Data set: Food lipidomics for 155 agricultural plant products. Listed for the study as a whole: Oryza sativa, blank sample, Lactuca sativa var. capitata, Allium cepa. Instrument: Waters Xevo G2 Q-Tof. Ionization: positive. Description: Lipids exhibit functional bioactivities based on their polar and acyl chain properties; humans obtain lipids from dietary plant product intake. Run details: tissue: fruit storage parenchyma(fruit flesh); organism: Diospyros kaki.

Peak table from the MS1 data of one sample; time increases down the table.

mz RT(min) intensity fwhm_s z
602.429 2.81 6.3e2 7 -
601.410 2.81 3.0e2 2 -
169.134 2.82 4.0e2 2 -
271.273 2.82 3.0e2 2 -
219.173 2.82 3.0e2 1 -
587.427 2.82 3.1e2 3 -
188.959 2.82 7.5e2 5 -
199.174 2.82 3.9e2 2 -
586.438 2.83 6.1e2 2 -
156.140 2.83 2.5e2 2 -
111.092 2.84 3.5e2 2 -
603.428 2.84 4.7e2 1 -
181.162 2.84 2.5e2 1 -
227.166 2.85 3.0e2 2 -
117.093 2.85 2.3e2 1 -
587.446 2.85 3.7e2 2 -
175.149 2.86 3.7e2 2 -
417.363 2.86 3.2e2 1 -
444.376 2.86 2.8e2 2 -
445.391 2.86 4.6e2 2 -
199.171 2.86 4.0e2 6 -
211.171 2.86 3.3e2 3 -
431.374 2.86 2.9e2 3 -
226.183 2.86 2.6e2 3 -
128.105 2.86 2.6e2 2 -
445.399 2.87 5.7e2 2 -
244.197 2.87 4.5e2 2 -
287.221 2.87 2.6e2 2 -
391.281 2.88 5.9e2 4 -
209.155 2.88 2.6e2 2 -
193.163 2.88 2.5e2 1 -
183.148 2.88 3.2e2 6 -
147.924 2.88 2.9e2 1 -
603.433 2.88 2.6e2 1 -
198.096 2.88 2.4e2 3 -
139.051 2.88 2.3e2 3 -
169.129 2.89 3.5e2 4 -
601.414 2.89 3.7e2 1 -
188.959 2.90 6.8e2 5 -
155.116 2.90 2.3e2 3 -
237.180 2.91 3.4e2 2 -
114.094 2.92 4.5e2 1 -
586.433 2.92 2.9e2 2 -
149.024 2.93 4.8e2 1 -
602.436 2.93 3.0e2 3 -
632.479 2.94 5.4e2 4 -
586.428 2.94 2.7e2 4 -
125.112 2.94 2.5e2 2 -
147.936 2.95 5.7e2 2 -
633.487 2.95 3.8e2 3 -
139.125 2.95 3.5e2 1 -
359.313 2.96 2.6e2 2 -
188.962 2.97 6.4e2 2 -
169.135 2.97 5.1e2 7 -
392.282 2.98 4.2e2 2 -
169.128 2.98 3.0e2 2 -
195.125 2.99 2.8e2 2 -
207.159 2.99 2.5e2 2 -
566.370 2.99 5.4e2 2 -
199.174 3.00 3.3e2 2 -
139.045 3.02 3.0e2 1 -
183.151 3.02 2.8e2 3 -
610.456 3.02 2.8e2 2 -
150.028 3.03 2.7e2 1 -
646.484 3.03 7.4e2 2 -
129.104 3.03 6.2e2 2 -
436.336 3.04 7.4e2 1 -
170.131 3.04 6.1e2 3 -
600.415 3.04 5.3e2 3 -
128.109 3.04 3.5e2 4 -
169.135 3.04 5.4e2 5 -
600.405 3.04 4.9e2 2 -
646.498 3.05 6.3e2 4 -
587.431 3.05 6.7e2 3 -
301.215 3.05 5.4e2 3 -
153.130 3.06 2.7e2 2 -
584.422 3.08 7.9e2 2 -
199.170 3.08 4.1e2 5 -
429.238 3.08 3.7e2 3 -
478.352 3.09 3.6e2 6 -
338.348 3.09 2.9e2 5 -
207.163 3.11 5.6e2 4 -
170.127 3.12 6.8e2 5 -
261.153 3.12 6.5e2 6 -
449.329 3.12 6.0e2 3 -
422.325 3.12 5.1e2 8 -
587.441 3.12 5.0e2 5 -
128.112 3.12 3.7e2 5 -
449.346 3.12 2.8e2 5 -
280.160 3.13 6.0e2 8 -
803.524 3.13 5.3e2 3 -
646.490 3.14 5.3e2 6 -
191.070 3.14 5.0e2 6 -
479.356 3.14 3.6e2 3 -
803.540 3.14 2.5e2 4 -
144.984 3.14 2.3e2 3 -
647.503 3.15 2.9e2 2 -
301.240 3.16 3.5e2 5 -
566.383 3.17 4.9e2 5 -
587.415 3.17 4.5e2 2 -
395.369 3.18 6.4e2 2 -
170.131 3.18 5.3e2 7 -
259.190 3.18 4.6e2 2 -
150.028 3.18 3.0e2 4 -
450.351 3.18 7.7e2 2 -
585.436 3.18 6.5e2 3 -
183.154 3.18 2.9e2 2 -
149.933 3.19 7.9e2 16 -
430.390 3.19 4.6e2 1 -
125.108 3.19 2.7e2 3 -
587.447 3.20 5.8e2 7 -
111.090 3.20 4.9e2 2 -
199.169 3.20 4.6e2 4 -
170.134 3.21 5.2e2 2 -
338.348 3.21 3.1e2 3 -
584.411 3.21 2.3e2 3 -
584.434 3.22 6.5e2 3 -
151.100 3.22 3.2e2 3 -
646.495 3.23 4.6e2 3 -
437.341 3.23 4.2e2 2 -
647.501 3.23 4.0e2 3 -
712.498 3.23 3.3e2 2 -
183.156 3.23 3.2e2 2 -
645.502 3.23 2.4e2 2 -
128.108 3.23 4.0e2 2 -
586.436 3.23 8.3e2 5 -
585.431 3.24 6.8e2 3 -
585.418 3.25 6.8e2 2 -
383.365 3.25 5.9e2 4 -
647.495 3.25 3.3e2 2 -
170.130 3.26 5.5e2 12 -
147.937 3.27 6.3e2 3 -
712.487 3.27 2.8e2 3 -
188.958 3.27 6.3e2 2 -
129.105 3.27 4.0e2 2 -
645.484 3.28 4.9e2 1 -
339.339 3.28 2.9e2 1 -
142.125 3.28 2.3e2 3 -
569.437 3.29 5.4e2 7 -
190.960 3.29 6.3e2 1 -
1172.827 3.29 3.8e2 2 -
111.094 3.29 3.2e2 1 -
606.477 3.30 4.0e2 4 -
436.338 3.30 2.8e2 2 -
149.928 3.30 7.9e2 2 -
620.490 3.30 2.6e2 3 -
393.297 3.30 2.4e2 4 -
392.288 3.30 8.3e2 11 -
255.215 3.30 6.3e2 4 -
1171.827 3.30 3.9e2 3 -
831.510 3.31 2.9e2 3 -
571.480 3.31 2.6e2 2 -
1173.831 3.31 2.3e2 2 -
190.956 3.31 5.7e2 2 -
710.476 3.31 2.6e2 3 -
199.167 3.31 2.3e2 3 -
188.955 3.32 7.3e2 2 -
607.476 3.32 2.5e2 3 -
371.321 3.32 5.0e2 3 -
209.088 3.32 3.0e2 3 -
129.101 3.32 2.4e2 9 -
167.037 3.35 7.2e2 10 -
360.322 3.35 6.1e2 2 -
207.157 3.35 2.3e2 4 -
585.428 3.40 3.6e2 10 -
129.107 3.40 2.9e2 3 -
714.508 3.40 2.6e2 4 -
615.398 3.42 7.1e2 6 -
586.430 3.44 5.4e2 5 -
450.357 3.44 4.7e2 8 -
351.265 3.44 2.7e2 4 -
568.421 3.45 6.7e2 6 -
188.203 3.45 3.6e2 6 -
608.495 3.45 3.3e2 1 -
636.528 3.46 2.6e2 2 -
188.960 3.46 6.1e2 4 -
584.423 3.46 5.3e2 7 -
155.117 3.46 4.3e2 1 -
585.446 3.46 3.8e2 2 -
137.108 3.46 2.5e2 4 -
128.106 3.47 5.5e2 3 -
585.418 3.47 4.7e2 1 -
646.512 3.47 4.5e2 3 -
414.432 3.47 6.0e2 3 -
279.162 3.48 4.3e2 7 -
111.092 3.48 2.3e2 5 -
199.170 3.49 3.7e2 2 -
567.424 3.49 2.3e2 2 -
207.175 3.50 2.4e2 2 -
752.510 3.50 5.5e2 1 -
399.345 3.50 5.1e2 10 -
839.492 3.50 4.7e2 5 -
171.154 3.50 4.2e2 3 -
301.219 3.50 2.9e2 4 -
585.442 3.51 4.2e2 2 -
128.110 3.51 3.9e2 17 -
129.100 3.51 5.0e2 1 -
450.350 3.51 3.5e2 6 -
169.134 3.51 5.4e2 9 -
982.635 3.51 2.3e2 4 -
996.652 3.52 6.8e2 3 -
765.527 3.52 4.8e2 5 -
725.489 3.52 3.9e2 4 -
595.470 3.52 3.0e2 5 -
975.550 3.52 2.9e2 3 -
190.959 3.53 8.0e2 8 -
742.542 3.53 2.9e2 6 -
864.549 3.53 2.8e2 4 -
939.406 3.55 7.7e2 4 -
478.389 3.55 3.0e2 6 -
830.547 3.55 2.6e2 4 -
710.480 3.55 2.5e2 5 -
170.130 3.57 7.9e2 10 -
700.486 3.58 7.0e2 3 -
419.324 3.58 6.9e2 4 -
753.540 3.58 3.7e2 5 -
718.532 3.58 3.3e2 2 -
566.373 3.58 2.9e2 2 -
377.286 3.58 2.3e2 4 -
171.149 3.58 5.6e2 18 -
199.171 3.58 4.1e2 4 -
968.440 3.58 3.2e2 4 -
775.621 3.58 3.0e2 5 -
881.515 3.59 7.9e2 3 1
551.428 3.59 3.6e2 5 -
879.558 3.59 2.5e2 5 -
586.443 3.60 3.2e2 4 -
183.145 3.60 2.5e2 7 -
877.439 3.61 5.9e2 8 -
830.573 3.61 5.8e2 3 -
190.965 3.61 3.8e2 5 -
567.399 3.61 3.1e2 3 -
568.414 3.61 2.3e2 5 -
741.533 3.62 4.2e2 4 -
782.562 3.62 3.2e2 5 -
710.470 3.62 2.3e2 4 -
139.126 3.62 2.3e2 11 -
762.529 3.63 7.1e2 4 -
392.284 3.63 5.1e2 5 -
188.957 3.65 5.1e2 7 -
800.533 3.65 4.5e2 6 -
759.508 3.66 3.8e2 7 -
742.528 3.66 2.8e2 5 -
207.160 3.66 2.5e2 9 -
771.524 3.68 3.9e2 4 -
957.639 3.70 8.0e2 4 -
576.520 3.71 7.9e2 7 -
853.572 3.71 7.0e2 8 -
853.531 3.71 5.7e2 6 -
911.562 3.71 4.9e2 5 1
812.589 3.71 4.5e2 6 -
923.564 3.71 3.6e2 3 -
918.618 3.71 2.5e2 4 -
366.369 3.72 8.2e2 4 -
721.509 3.72 7.4e2 5 -
188.959 3.72 7.3e2 4 -
776.508 3.72 5.6e2 5 -
766.529 3.73 6.4e2 9 -
279.159 3.73 3.3e2 4 -
199.172 3.73 2.6e2 6 -
149.023 3.74 7.3e2 21 -
430.375 3.74 7.0e2 4 -
128.106 3.74 4.3e2 7 -
705.516 3.74 2.9e2 4 -
450.352 3.74 2.6e2 8 -
151.126 3.75 4.6e2 4 -
339.348 3.75 2.8e2 7 -
840.556 3.76 3.8e2 3 -
883.423 3.76 3.2e2 5 -
139.125 3.76 2.6e2 4 -
615.489 3.77 7.6e2 4 -
807.598 3.77 6.8e2 7 -
747.527 3.77 5.3e2 6 -
880.605 3.77 4.8e2 5 -
190.962 3.77 4.5e2 8 -
848.592 3.77 4.3e2 3 -
601.519 3.77 4.2e2 8 -
552.500 3.77 3.1e2 3 -
585.432 3.77 2.8e2 7 -
908.644 3.79 7.9e2 4 1
486.444 3.79 7.7e2 5 -
775.537 3.79 5.0e2 5 -
167.032 3.79 4.5e2 8 -
864.588 3.79 4.4e2 6 -
867.596 3.79 3.5e2 5 -
836.635 3.79 2.8e2 5 -
301.214 3.79 2.6e2 9 -
736.537 3.81 6.9e2 7 -
764.541 3.81 4.9e2 7 -
190.957 3.84 6.0e2 15 -
773.507 3.87 7.3e2 7 -
573.496 3.87 5.7e2 8 -
712.495 3.87 4.5e2 8 -
599.506 3.89 7.1e2 8 1
612.477 3.89 4.6e2 7 -
726.530 3.89 3.0e2 5 -
566.380 3.89 2.8e2 15 -
549.491 3.93 8.1e2 9 -
973.646 3.93 7.6e2 5 -
716.505 3.93 7.0e2 7 -
569.441 3.93 5.9e2 8 -
430.373 3.93 5.3e2 9 -
301.219 3.93 3.8e2 14 -
629.498 3.93 2.9e2 17 -
568.423 3.94 6.3e2 8 -
772.561 3.94 5.9e2 10 -
1444.051 3.96 4.0e2 13 -
1512.114 4.01 7.4e2 6 -
704.523 4.01 6.1e2 14 -
575.484 4.01 3.6e2 11 -
756.334 4.01 2.9e2 8 -
1498.107 4.04 6.2e2 6 -
571.443 4.04 3.7e2 16 -
199.169 4.04 2.4e2 18 -
804.550 4.07 4.3e2 11 -
728.504 4.07 2.5e2 10 -
962.694 4.10 4.0e2 13 -
1515.170 4.10 3.8e2 9 -
184.076 4.10 3.4e2 19 -
816.607 4.13 8.3e2 18 -
570.439 4.13 5.9e2 14 -
781.571 4.13 4.0e2 11 -
1541.133 4.13 3.9e2 13 -
111.091 4.13 3.0e2 20 -
781.541 4.16 4.3e2 13 -
1490.099 4.16 4.0e2 13 -
1499.126 4.16 2.6e2 15 -
1516.155 4.19 8.2e2 13 -
569.436 4.22 7.4e2 22 -
427.385 4.22 5.4e2 14 -
949.661 4.22 2.4e2 19 -
1500.097 4.25 6.9e2 9 -
735.574 4.28 4.8e2 15 -
978.715 4.28 2.7e2 9 -
279.162 4.28 2.3e2 18 -
688.486 4.31 2.7e2 12 -
183.150 4.31 2.6e2 24 -
843.663 4.31 2.3e2 12 -
715.528 4.34 6.6e2 10 -
843.626 4.34 5.9e2 9 -
715.494 4.34 2.7e2 8 -
430.390 4.38 7.3e2 12 -
790.627 4.38 6.8e2 9 -
814.645 4.38 6.3e2 9 -
171.144 4.38 4.5e2 10 -
207.164 4.38 2.8e2 24 -
128.111 4.40 5.2e2 7 -
170.135 4.40 4.1e2 19 -
167.035 4.42 4.5e2 10 -
155.116 4.42 2.6e2 8 -
791.566 4.43 3.2e2 10 -
741.518 4.45 5.0e2 12 -
840.624 4.47 4.4e2 6 -
840.603 4.47 2.8e2 11 -
279.153 4.47 2.5e2 13 -
828.574 4.49 7.0e2 13 -
1520.163 4.49 5.5e2 6 -
1463.115 4.49 4.5e2 4 -
754.526 4.49 2.7e2 10 -
199.173 4.49 2.7e2 12 -
111.091 4.49 2.6e2 11 -
819.621 4.51 6.9e2 10 -
766.508 4.51 5.8e2 5 -
149.017 4.51 2.8e2 10 -
747.563 4.54 8.0e2 12 -
790.601 4.54 7.7e2 6 -
829.576 4.54 6.0e2 5 -
846.660 4.54 5.4e2 6 -
455.349 4.54 3.5e2 13 -
125.109 4.56 3.5e2 11 -
824.555 4.56 3.1e2 9 -
427.379 4.56 2.6e2 7 -
816.573 4.56 2.3e2 10 -
570.441 4.58 5.0e2 18 -
787.734 4.58 3.9e2 5 -
894.487 4.58 3.5e2 9 -
786.396 4.58 2.5e2 9 -
808.597 4.59 8.3e2 9 -
582.511 4.59 6.5e2 7 -
764.612 4.59 4.2e2 9 -
427.384 4.61 2.3e2 7 -
778.528 4.62 2.5e2 11 -
688.482 4.64 4.7e2 6 -
927.528 4.64 2.6e2 7 -
169.135 4.65 5.8e2 24 -
779.543 4.65 3.9e2 5 -
697.474 4.65 3.2e2 6 -
149.931 4.67 6.3e2 16 -
171.148 4.67 5.7e2 20 -
199.169 4.67 3.3e2 8 -
964.693 4.71 8.3e2 7 1
301.216 4.71 3.3e2 11 -
814.635 4.72 7.6e2 8 -
392.284 4.72 4.1e2 17 -
812.604 4.73 6.3e2 7 -
821.552 4.73 5.8e2 5 -
339.276 4.73 4.0e2 6 -
916.692 4.73 3.9e2 8 -
822.545 4.73 2.5e2 4 -
746.571 4.75 4.0e2 4 -
